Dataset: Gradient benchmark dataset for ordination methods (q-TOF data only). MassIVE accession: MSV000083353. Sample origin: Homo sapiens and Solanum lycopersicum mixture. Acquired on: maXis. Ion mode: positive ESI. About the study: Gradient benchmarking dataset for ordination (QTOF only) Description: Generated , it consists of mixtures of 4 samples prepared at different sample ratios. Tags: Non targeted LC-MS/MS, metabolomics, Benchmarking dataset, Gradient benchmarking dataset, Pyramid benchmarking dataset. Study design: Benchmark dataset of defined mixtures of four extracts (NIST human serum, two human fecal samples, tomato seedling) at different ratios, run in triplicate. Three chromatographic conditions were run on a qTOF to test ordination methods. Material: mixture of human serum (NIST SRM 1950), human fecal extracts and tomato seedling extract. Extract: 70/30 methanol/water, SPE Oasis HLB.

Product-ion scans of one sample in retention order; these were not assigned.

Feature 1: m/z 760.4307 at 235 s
147.0451 = 40; 180.1050 = 30; 253.2211 = 33; 343.1640 = 1000; 344.1668 = 202; 345.1057 = 26; 345.1779 = 45; 456.2479 = 38; 468.2522 = 241; 469.2497 = 82; 470.2658 = 40; 635.3526 = 28; 677.9580 = 33; 760.4372 = 196

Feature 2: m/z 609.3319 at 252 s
180.1038 = 112; 317.1506 = 424; 331.1648 = 302; 343.1674 = 295; 344.1727 = 90; 361.1648 = 135; 466.2238 = 83; 468.2485 = 116; 469.2398 = 81; 484.2466 = 1000; 485.2499 = 346; 486.2250 = 86; 486.2572 = 150; 609.3327 = 145

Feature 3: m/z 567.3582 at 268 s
120.0937 = 60; 157.1041 = 70; 180.1023 = 1000; 181.1038 = 48; 203.1470 = 69; 229.1682 = 50; 303.1374 = 64; 305.1960 = 48; 309.0186 = 48; 315.1405 = 56; 345.1435 = 60; 395.1808 = 68; 527.3413 = 261; 528.3470 = 100

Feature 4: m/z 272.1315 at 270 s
91.0540 = 44; 115.0543 = 306; 117.0719 = 46; 128.0592 = 40; 135.0438 = 391; 136.0475 = 68; 143.0515 = 216; 144.0519 = 70; 145.0664 = 68; 159.0456 = 42; 171.0444 = 318; 173.0632 = 59; 201.0551 = 1000; 202.0581 = 72

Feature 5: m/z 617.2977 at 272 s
148.0763 = 1000; 149.0798 = 165; 166.0885 = 389; 241.1366 = 111; 273.1624 = 235; 283.1465 = 195; 289.9467 = 94; 291.1712 = 90; 301.1599 = 146; 331.9503 = 85; 393.9638 = 85; 413.9743 = 103; 540.0050 = 370; 558.0120 = 121

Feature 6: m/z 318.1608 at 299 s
120.0793 = 96; 138.0929 = 132; 162.0907 = 56; 180.1018 = 1000; 181.1038 = 102; 200.0594 = 98; 203.1136 = 45; 206.0507 = 318; 210.0429 = 45; 224.0597 = 346; 225.0580 = 46; 240.0525 = 133; 242.0725 = 619; 243.0697 = 59

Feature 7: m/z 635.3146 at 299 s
242.0792 = 82; 331.1315 = 331; 349.1432 = 792; 361.1460 = 93; 367.1556 = 1000; 368.1556 = 207; 385.1448 = 120; 386.1470 = 99; 413.2610 = 69; 456.2163 = 311; 457.2198 = 76; 510.2311 = 296; 511.2267 = 151; 635.3094 = 138

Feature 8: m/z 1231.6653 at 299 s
155.0711 = 70; 199.0911 = 46; 349.1451 = 82; 367.1553 = 124; 434.2042 = 42; 456.2133 = 103; 510.1612 = 60; 510.2263 = 381; 511.2318 = 147; 619.3236 = 54; 635.3118 = 1000; 636.3141 = 292; 637.3206 = 51; 1231.6627 = 308

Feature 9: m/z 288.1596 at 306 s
119.0837 = 46; 135.0433 = 1000; 136.0488 = 99; 138.0928 = 327; 176.0874 = 67; 177.1548 = 42; 189.0509 = 43; 214.0180 = 44; 280.1182 = 44; 285.0839 = 45; 288.1602 = 205

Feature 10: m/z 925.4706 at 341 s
163.0596 = 14; 255.2243 = 13; 285.2590 = 18; 400.3521 = 16; 437.1978 = 326; 438.1994 = 113; 439.1963 = 13; 509.2709 = 20; 622.0527 = 21; 635.1525 = 13; 674.2563 = 13; 922.0096 = 84; 923.0266 = 60; 925.4731 = 1000

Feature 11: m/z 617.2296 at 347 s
282.9832 = 397; 300.9908 = 1000; 317.1804 = 535; 318.1859 = 218; 335.1928 = 211; 357.0173 = 204; 373.9656 = 199; 375.0265 = 298; 391.2245 = 262; 393.9709 = 438; 475.9985 = 250; 540.0067 = 842; 558.0016 = 257; 617.2376 = 881

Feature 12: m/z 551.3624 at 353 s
124.0754 = 134; 136.1122 = 657; 180.1036 = 1000; 181.1106 = 153; 241.1049 = 48; 259.1796 = 298; 260.1843 = 66; 301.1960 = 118; 302.1958 = 54; 303.1661 = 51; 426.2810 = 88; 427.2809 = 49; 494.0128 = 54

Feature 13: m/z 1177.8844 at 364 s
339.2693 = 65; 357.2793 = 1000; 358.2826 = 256; 359.2861 = 30; 375.2904 = 161; 376.2926 = 36; 785.5920 = 80; 786.5980 = 37

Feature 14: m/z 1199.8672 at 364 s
415.2815 = 1000; 416.2855 = 251; 417.2886 = 34; 433.2935 = 92; 434.2959 = 25; 807.5727 = 100; 808.5740 = 53

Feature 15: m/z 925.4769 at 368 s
163.0581 = 6; 255.2122 = 6; 285.2579 = 8; 400.3257 = 5; 417.3336 = 8; 423.0790 = 12; 441.0872 = 6; 471.2248 = 23; 471.7277 = 16; 922.0041 = 11; 922.4705 = 7; 922.9996 = 12; 923.4705 = 7; 925.4717 = 1000

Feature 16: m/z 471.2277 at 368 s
135.1166 = 75; 147.1147 = 68; 219.0215 = 150; 237.0277 = 260; 255.2100 = 286; 279.0388 = 361; 285.2585 = 105; 345.0521 = 150; 363.0602 = 356; 381.0724 = 229; 423.0814 = 1000; 424.0852 = 173; 441.0919 = 442; 442.0965 = 131

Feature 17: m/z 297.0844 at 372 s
207.0338 = 71; 225.0446 = 447; 226.0456 = 101; 227.0246 = 151; 248.9878 = 203; 265.0184 = 259; 266.0191 = 77; 266.9993 = 1000; 268.0021 = 269; 281.0513 = 284; 282.0474 = 73; 283.0297 = 895; 284.0331 = 257; 285.0268 = 114

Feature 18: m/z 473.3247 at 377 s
119.0909 = 61; 137.1366 = 53; 142.9514 = 63; 149.1297 = 68; 151.0779 = 54; 161.1328 = 52; 175.0004 = 53; 177.1700 = 70; 178.0498 = 53; 191.1780 = 87; 201.1678 = 111; 202.1622 = 49; 299.2663 = 72; 473.3220 = 1000

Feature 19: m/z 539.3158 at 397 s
86.0974 = 30; 104.1079 = 410; 146.9823 = 171; 184.0730 = 79; 240.0992 = 40; 319.1928 = 43; 337.2056 = 66; 337.2737 = 180; 439.2205 = 28; 473.1998 = 90; 483.2490 = 1000; 484.2502 = 67; 502.3268 = 95; 503.3355 = 33

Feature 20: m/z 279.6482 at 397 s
104.1077 = 395; 112.9920 = 167; 125.0006 = 238; 131.0024 = 140; 136.9307 = 223; 149.0193 = 187; 162.9471 = 136; 172.9525 = 284; 184.0734 = 1000; 190.9630 = 500; 198.9681 = 289; 210.9651 = 171; 216.9778 = 536; 228.9791 = 153

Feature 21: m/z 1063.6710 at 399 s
104.1067 = 668; 184.0735 = 459; 483.2487 = 118; 502.3250 = 128; 507.2590 = 74; 520.2802 = 76; 520.3415 = 1000; 521.3395 = 264; 522.3432 = 89; 526.3318 = 101; 542.3233 = 148; 544.3405 = 971; 545.3470 = 264; 566.3217 = 126

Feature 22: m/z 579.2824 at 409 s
104.1083 = 83; 149.0250 = 96; 184.0728 = 362; 216.9782 = 143; 230.9980 = 131; 240.0984 = 422; 241.1020 = 89; 249.0037 = 230; 295.1957 = 83; 313.2048 = 255; 313.2753 = 142; 331.2150 = 317; 353.2661 = 1000; 354.2656 = 305

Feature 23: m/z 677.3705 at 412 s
185.0896 = 30; 349.2341 = 556; 350.2419 = 145; 365.1400 = 37; 398.9776 = 32; 457.1250 = 36; 515.3125 = 128; 516.3064 = 40; 516.3313 = 39; 543.1757 = 30; 677.3666 = 1000

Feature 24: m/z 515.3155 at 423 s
86.0976 = 46; 104.1075 = 437; 146.9828 = 197; 184.0737 = 103; 216.9789 = 54; 240.1017 = 48; 313.2737 = 308; 334.9628 = 39; 449.1956 = 56; 459.2483 = 1000; 460.2506 = 47; 478.2620 = 42; 478.3295 = 145; 479.3352 = 33

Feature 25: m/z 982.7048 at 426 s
104.1080 = 411; 105.1118 = 31; 184.0769 = 53; 459.2474 = 464; 460.2512 = 167; 496.3402 = 97; 497.3452 = 31; 518.3198 = 1000; 519.3256 = 309; 520.3278 = 48; 521.3261 = 20

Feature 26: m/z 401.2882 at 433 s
115.9583 = 111; 117.9585 = 227; 118.9682 = 78; 131.9753 = 106; 133.9701 = 108; 243.9409 = 101; 245.9411 = 77; 246.9296 = 90; 247.9315 = 182; 351.9589 = 143; 373.9579 = 156; 375.9540 = 81; 393.9711 = 106; 401.2854 = 1000

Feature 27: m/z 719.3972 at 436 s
135.1096 = 40; 222.1783 = 39; 307.2289 = 94; 393.2694 = 49; 411.2335 = 44; 469.2156 = 39; 491.2590 = 296; 492.2512 = 50; 501.3568 = 40; 622.0298 = 57; 677.9620 = 40; 695.9617 = 40; 719.3932 = 1000

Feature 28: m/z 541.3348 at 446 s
104.1079 = 399; 105.1101 = 39; 146.9818 = 205; 162.9476 = 53; 184.0750 = 109; 216.9761 = 38; 240.0988 = 73; 339.2867 = 163; 475.2125 = 39; 485.2634 = 1000; 486.2481 = 34; 486.2748 = 43; 504.2751 = 36; 504.3462 = 115

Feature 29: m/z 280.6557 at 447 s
98.9850 = 118; 104.1068 = 378; 112.9914 = 140; 124.9981 = 182; 131.0039 = 141; 136.9306 = 268; 149.0116 = 271; 154.9417 = 188; 162.9457 = 141; 184.0727 = 1000; 190.9630 = 452; 216.9553 = 158; 216.9807 = 445; 228.9812 = 228

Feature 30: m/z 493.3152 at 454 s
95.0891 = 28; 121.1030 = 35; 156.0488 = 42; 184.0747 = 143; 201.1624 = 38; 243.1268 = 40; 353.1278 = 30; 451.3543 = 31; 461.2146 = 51; 493.3147 = 1000

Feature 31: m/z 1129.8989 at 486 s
149.1318 = 31; 163.1490 = 30; 177.1649 = 28; 195.1391 = 37; 209.1540 = 34; 223.1689 = 28; 249.1857 = 35; 263.2005 = 35; 323.2728 = 48; 341.2838 = 147; 342.2867 = 39; 359.2944 = 1000; 360.2977 = 246; 361.3004 = 30

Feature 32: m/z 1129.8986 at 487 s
149.1329 = 33; 169.1232 = 28; 177.1643 = 28; 195.1384 = 37; 209.1547 = 34; 223.1703 = 28; 245.2260 = 30; 249.1869 = 33; 263.2017 = 29; 323.2726 = 49; 341.2843 = 152; 342.2879 = 34; 359.2952 = 1000; 360.2988 = 218

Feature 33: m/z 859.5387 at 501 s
135.1195 = 47; 247.0949 = 52; 247.2139 = 53; 859.5468 = 1000

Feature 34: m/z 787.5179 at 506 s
87.0472 = 59; 184.0757 = 342; 413.2364 = 101; 429.2888 = 55; 431.2474 = 288; 449.1923 = 74; 449.2576 = 634; 450.2646 = 199; 727.4608 = 75; 785.3563 = 79; 785.4648 = 1000; 787.5148 = 330

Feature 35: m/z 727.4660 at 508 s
193.1290 = 60; 212.1398 = 84; 301.1006 = 52; 335.2610 = 91; 351.2433 = 52; 393.1935 = 58; 727.4584 = 1000

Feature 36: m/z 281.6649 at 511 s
104.1083 = 572; 112.9928 = 267; 125.0019 = 86; 149.0218 = 195; 162.9486 = 96; 163.0200 = 99; 172.9509 = 161; 180.9601 = 162; 184.0740 = 1000; 190.9631 = 496; 192.9607 = 120; 198.9712 = 216; 216.9809 = 342; 228.9827 = 280

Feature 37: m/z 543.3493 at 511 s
86.0986 = 46; 104.1080 = 550; 105.1111 = 48; 146.9812 = 250; 184.0729 = 103; 216.9780 = 59; 240.1012 = 55; 341.3061 = 310; 443.2545 = 48; 477.2280 = 43; 487.2793 = 1000; 488.2791 = 61; 506.3594 = 146; 507.3631 = 48

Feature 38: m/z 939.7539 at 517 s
339.2211 = 144; 340.2238 = 25; 357.2313 = 462; 358.2351 = 92; 375.2415 = 151; 376.2466 = 30; 639.4868 = 1000; 640.4902 = 385; 641.4932 = 77

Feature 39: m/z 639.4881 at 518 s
321.2111 = 132; 339.2208 = 855; 340.2253 = 194; 341.2253 = 45; 357.2312 = 1000; 358.2347 = 219; 359.2311 = 30; 375.2417 = 312; 376.2435 = 72; 380.2484 = 20; 639.4885 = 105

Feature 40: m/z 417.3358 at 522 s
137.0155 = 48; 137.0594 = 1000; 165.0914 = 73; 177.0878 = 109; 179.1079 = 40; 189.0890 = 39; 191.1090 = 40; 203.1069 = 82; 205.1201 = 52; 207.1015 = 104; 217.1264 = 73; 297.2684 = 37; 339.2169 = 81; 340.2188 = 40

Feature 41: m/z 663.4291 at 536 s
314.0700 = 52; 368.8759 = 52; 605.4149 = 123; 621.3854 = 49; 622.0309 = 136; 663.4313 = 1000

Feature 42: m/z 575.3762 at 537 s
208.0355 = 50; 216.9959 = 69; 517.3251 = 54; 517.3680 = 221; 518.3444 = 62; 518.3762 = 63; 572.0349 = 87; 575.3755 = 1000

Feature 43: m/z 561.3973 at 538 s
84.0838 = 52; 198.9355 = 46; 293.9346 = 50; 559.2939 = 166; 561.3992 = 1000

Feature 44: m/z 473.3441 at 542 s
165.0887 = 42; 253.0438 = 31; 355.2175 = 105; 373.2180 = 55; 473.3438 = 1000

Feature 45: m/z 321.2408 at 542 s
93.0703 = 55; 94.0792 = 40; 95.0874 = 47; 105.0713 = 39; 121.1016 = 53; 147.1165 = 38; 205.1967 = 39; 206.0880 = 47; 219.1284 = 43; 223.1233 = 43; 235.1183 = 41; 321.2393 = 1000

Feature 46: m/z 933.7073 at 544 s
337.2057 = 64; 355.2166 = 360; 356.2193 = 73; 373.2275 = 152; 374.2298 = 30; 635.4558 = 1000; 636.4594 = 377; 637.4628 = 74

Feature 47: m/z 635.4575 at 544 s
321.2324 = 26; 322.2376 = 21; 337.0980 = 22; 337.2049 = 233; 338.2131 = 30; 355.2160 = 1000; 356.2195 = 192; 357.2218 = 38; 373.2258 = 408; 374.2292 = 77; 635.4503 = 141

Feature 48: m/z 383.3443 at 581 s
160.1049 = 84; 174.1127 = 62; 198.9148 = 45; 203.0575 = 48; 235.0133 = 45; 333.1327 = 48; 381.3362 = 198; 383.3434 = 1000

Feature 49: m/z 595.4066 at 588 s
225.0099 = 22; 317.1083 = 23; 317.1806 = 1000; 318.1815 = 234; 335.1191 = 35; 335.1902 = 780; 336.1931 = 149; 337.1996 = 50; 353.2025 = 57; 374.9640 = 22

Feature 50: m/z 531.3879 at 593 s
145.0983 = 69; 151.1508 = 54; 164.0051 = 170; 207.0715 = 50; 257.0957 = 50; 531.3867 = 1000

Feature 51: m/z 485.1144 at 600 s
223.0659 = 37; 225.0437 = 132; 226.0444 = 104; 227.0399 = 91; 228.0455 = 51; 229.0990 = 23; 287.0053 = 30; 299.0626 = 36; 300.0695 = 65; 301.0627 = 107; 302.0575 = 30; 303.0447 = 25; 357.0641 = 31; 485.1146 = 1000

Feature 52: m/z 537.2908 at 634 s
256.2633 = 151; 311.2995 = 81; 329.1836 = 69; 435.2639 = 124; 437.2681 = 125; 449.2291 = 78; 463.2464 = 92; 509.2273 = 71; 509.2925 = 512; 510.2974 = 172; 511.2953 = 87; 521.2634 = 198; 522.2450 = 124; 537.2849 = 1000

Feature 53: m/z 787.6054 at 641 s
86.0944 = 64; 184.0746 = 819; 185.0592 = 41; 313.8890 = 41; 405.1927 = 43; 405.2979 = 1000; 406.2998 = 222; 407.3032 = 104

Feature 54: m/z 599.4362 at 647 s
319.1940 = 299; 320.1988 = 43; 337.2054 = 1000; 338.2071 = 211; 339.2110 = 45; 355.2148 = 73

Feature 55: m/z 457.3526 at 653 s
165.0923 = 146; 191.1165 = 50; 359.2139 = 59; 457.3515 = 1000

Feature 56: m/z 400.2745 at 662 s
115.9643 = 574; 116.9725 = 451; 117.9587 = 242; 133.1002 = 412; 133.9748 = 1000; 148.9650 = 449; 245.9377 = 323; 265.9447 = 240; 321.2746 = 295; 335.2246 = 260; 355.9499 = 254; 359.2249 = 631; 377.2370 = 300; 393.9684 = 295

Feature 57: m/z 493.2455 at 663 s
167.9715 = 51; 305.9143 = 49; 377.2296 = 57; 387.7599 = 50; 389.1726 = 56; 493.2461 = 1000

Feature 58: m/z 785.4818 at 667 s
184.0728 = 1000; 185.0752 = 61; 307.2256 = 26; 491.2673 = 109; 492.2711 = 28; 535.2900 = 50; 785.4832 = 394

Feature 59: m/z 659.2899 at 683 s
272.8214 = 55; 659.2880 = 1000

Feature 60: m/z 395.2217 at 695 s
131.0003 = 233; 148.9629 = 277; 155.0121 = 230; 158.9949 = 317; 167.0359 = 266; 170.9961 = 245; 173.0111 = 446; 174.9911 = 823; 176.9861 = 225; 177.0092 = 430; 185.0116 = 261; 189.0071 = 1000; 190.9994 = 398; 199.0246 = 203

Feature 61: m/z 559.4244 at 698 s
359.1469 = 46; 559.4181 = 1000

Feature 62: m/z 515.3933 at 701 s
137.1324 = 52; 237.1112 = 55; 256.2596 = 115; 283.2150 = 55; 283.2643 = 146; 292.0182 = 66; 512.5166 = 56; 513.4977 = 54; 515.3934 = 1000

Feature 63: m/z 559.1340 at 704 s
223.0611 = 56; 224.0654 = 59; 225.0552 = 44; 226.0437 = 35; 227.0384 = 42; 287.0082 = 33; 299.0629 = 31; 300.0626 = 32; 301.0620 = 47; 302.0614 = 28; 355.0646 = 28; 356.0744 = 27; 357.0682 = 62; 559.1300 = 1000

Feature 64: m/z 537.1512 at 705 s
223.0654 = 558; 225.0426 = 673; 226.0431 = 111; 266.9980 = 162; 281.0514 = 112; 285.0093 = 1000; 286.0078 = 229; 287.0053 = 116; 299.0621 = 649; 300.0623 = 167; 303.0188 = 91; 355.0703 = 850; 356.0701 = 241; 357.0669 = 104

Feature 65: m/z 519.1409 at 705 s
149.0467 = 157; 167.0544 = 659; 225.0448 = 150; 239.0963 = 124; 281.0549 = 169; 283.0399 = 104; 299.0601 = 1000; 300.0621 = 252; 301.0657 = 108; 326.9698 = 79; 344.9780 = 209; 345.9865 = 106; 346.9775 = 82; 360.0422 = 84

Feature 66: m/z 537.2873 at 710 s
225.0457 = 73; 282.2754 = 93; 285.0102 = 107; 287.0130 = 84; 433.1970 = 62; 447.2206 = 66; 462.2365 = 75; 463.2461 = 64; 506.2299 = 66; 507.2742 = 70; 509.2848 = 95; 535.2131 = 88; 535.2687 = 782; 537.2816 = 1000

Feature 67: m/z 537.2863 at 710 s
256.2627 = 28; 283.2605 = 30; 435.2143 = 46; 436.2615 = 35; 437.2687 = 25; 438.2751 = 49; 447.2197 = 53; 449.2304 = 51; 463.2702 = 33; 507.2750 = 53; 508.2518 = 58; 509.2822 = 131; 535.2657 = 303; 537.2867 = 1000

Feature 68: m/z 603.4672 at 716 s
105.0671 = 26; 147.1121 = 29; 321.2078 = 196; 322.2139 = 45; 339.0833 = 23; 339.1517 = 30; 339.2198 = 1000; 340.2286 = 140; 341.2237 = 29; 343.2199 = 36; 357.2343 = 242; 358.2333 = 75; 558.0177 = 39; 603.4619 = 30

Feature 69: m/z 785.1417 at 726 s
184.0734 = 1000; 185.0754 = 49; 785.1428 = 104

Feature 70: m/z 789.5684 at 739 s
184.0735 = 1000; 185.0766 = 42; 786.6084 = 22; 787.5439 = 189; 789.5605 = 159

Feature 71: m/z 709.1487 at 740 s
134.9835 = 74; 223.0654 = 92; 285.0273 = 56; 299.0596 = 53; 300.0580 = 71; 301.0562 = 75; 357.0559 = 62; 358.0673 = 60; 359.0085 = 55; 573.4927 = 81; 596.4662 = 114; 599.4901 = 200; 707.4412 = 55; 709.1486 = 1000

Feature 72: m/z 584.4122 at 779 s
145.1006 = 61; 157.1007 = 42; 159.1169 = 73; 179.1076 = 44; 184.1188 = 43; 185.1383 = 49; 284.1185 = 44; 299.0926 = 74; 299.1400 = 1000; 300.1405 = 237; 455.9887 = 46; 475.9846 = 49; 504.3502 = 58; 558.0204 = 345

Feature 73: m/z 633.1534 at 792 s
223.0639 = 65; 224.0671 = 40; 225.0448 = 66; 285.0116 = 43; 286.0085 = 53; 287.0109 = 65; 299.0635 = 66; 300.0643 = 41; 301.0604 = 78; 355.0718 = 59; 356.0727 = 66; 357.0703 = 140; 358.0696 = 47; 633.1489 = 1000

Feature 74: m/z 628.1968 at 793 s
167.0561 = 106; 223.0639 = 637; 224.0644 = 116; 225.0433 = 364; 281.0507 = 103; 285.0094 = 521; 299.0614 = 608; 300.0617 = 159; 355.0693 = 1000; 356.0710 = 356; 357.0667 = 157; 359.0289 = 287; 360.0306 = 111; 371.0998 = 157

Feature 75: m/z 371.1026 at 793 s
167.0543 = 207; 169.0339 = 154; 266.9998 = 394; 268.9798 = 399; 281.0505 = 103; 283.0309 = 177; 285.0092 = 1000; 286.0105 = 233; 287.0052 = 104; 299.0627 = 391; 300.0631 = 143; 301.0533 = 70; 303.0193 = 128; 355.0659 = 78

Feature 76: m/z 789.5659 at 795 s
184.0741 = 1000; 185.0772 = 74; 186.0761 = 24; 397.2683 = 23; 415.2765 = 30; 786.5901 = 36; 789.5639 = 319

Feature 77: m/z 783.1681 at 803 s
104.1062 = 22; 125.0013 = 25; 184.0735 = 1000; 783.1681 = 161

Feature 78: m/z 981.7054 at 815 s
389.9038 = 39; 546.4327 = 85; 562.4254 = 75; 564.3641 = 55; 564.4422 = 748; 565.4449 = 347; 566.4485 = 56; 595.3513 = 176; 596.3453 = 47; 671.5132 = 54; 672.5186 = 44; 689.5232 = 1000; 690.5275 = 472; 691.5380 = 100

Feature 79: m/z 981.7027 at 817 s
546.4290 = 111; 564.3134 = 29; 564.4395 = 677; 565.4462 = 260; 566.4479 = 86; 595.3513 = 170; 596.3549 = 100; 597.3527 = 25; 671.5021 = 37; 672.5201 = 32; 689.4135 = 25; 689.5266 = 1000; 690.5256 = 503; 691.5304 = 125

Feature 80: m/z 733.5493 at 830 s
135.1147 = 92; 163.1075 = 65; 184.0710 = 223; 201.1638 = 84; 203.1398 = 79; 204.1501 = 70; 215.1843 = 140; 321.2528 = 102; 339.2696 = 189; 414.2993 = 662; 415.2987 = 217; 621.4788 = 66; 731.4502 = 71; 733.5437 = 1000

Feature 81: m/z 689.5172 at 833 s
123.0854 = 36; 149.1317 = 50; 169.0239 = 64; 307.1518 = 42; 407.2471 = 44; 552.5323 = 36; 574.4920 = 114; 575.5004 = 284; 577.5061 = 38; 578.5248 = 38; 622.0276 = 40; 689.5160 = 1000

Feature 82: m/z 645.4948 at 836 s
371.3336 = 54; 645.4910 = 1000

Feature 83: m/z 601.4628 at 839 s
78.0374 = 50; 86.0929 = 48; 95.0908 = 48; 106.0741 = 51; 111.0803 = 51; 198.9912 = 53; 213.0092 = 47; 475.9908 = 47; 558.0121 = 62; 601.4601 = 1000

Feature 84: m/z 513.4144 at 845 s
126.0930 = 50; 203.0663 = 52; 209.0512 = 43; 256.2640 = 45; 283.2632 = 149; 511.2814 = 50; 513.4109 = 1000

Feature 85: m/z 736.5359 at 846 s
134.9838 = 197; 184.0397 = 50; 184.0745 = 621; 185.0780 = 78; 264.2666 = 58; 266.2582 = 58; 268.8265 = 55; 282.2783 = 69; 283.2894 = 83; 536.5284 = 58; 554.5124 = 113; 555.5052 = 118; 621.4889 = 75; 736.5306 = 1000

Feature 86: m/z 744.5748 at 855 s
140.0669 = 52; 147.1181 = 72; 184.0715 = 200; 244.2324 = 181; 306.3171 = 201; 324.3268 = 328; 532.5049 = 83; 533.5088 = 52; 550.4456 = 82; 550.5164 = 1000; 551.5136 = 300; 552.5242 = 76; 568.5341 = 249; 569.5278 = 136

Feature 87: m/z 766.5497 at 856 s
184.0769 = 341; 185.0712 = 108; 187.0247 = 64; 233.1744 = 63; 269.1400 = 56; 590.5065 = 262; 591.5107 = 82; 592.5176 = 48; 766.5415 = 1000

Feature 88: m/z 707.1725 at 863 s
133.1032 = 79; 134.9812 = 384; 224.0678 = 77; 301.0515 = 79; 355.0627 = 125; 356.0703 = 100; 357.0721 = 114; 373.1125 = 98; 573.4866 = 141; 574.4871 = 83; 575.4975 = 77; 595.4634 = 326; 597.4791 = 169; 707.1636 = 1000

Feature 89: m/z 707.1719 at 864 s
134.9843 = 94; 223.0643 = 75; 285.0130 = 70; 287.0009 = 72; 299.0661 = 83; 300.0600 = 73; 355.0677 = 122; 356.0734 = 79; 357.0686 = 145; 359.0286 = 73; 361.0275 = 80; 595.4689 = 84; 596.4689 = 66; 707.1698 = 1000

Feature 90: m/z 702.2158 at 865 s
167.0574 = 140; 184.0741 = 169; 223.0648 = 650; 225.0429 = 349; 285.0097 = 399; 297.0818 = 144; 299.0630 = 576; 300.0623 = 172; 355.0700 = 1000; 356.0702 = 343; 357.0683 = 174; 359.0292 = 602; 371.1014 = 263; 429.0886 = 190

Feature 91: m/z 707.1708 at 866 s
223.0644 = 59; 225.0448 = 45; 285.0089 = 45; 287.0096 = 46; 299.0622 = 66; 301.0590 = 74; 355.0708 = 84; 356.0703 = 91; 357.0675 = 130; 358.0696 = 45; 359.0295 = 48; 360.0284 = 66; 361.0278 = 67; 707.1699 = 1000
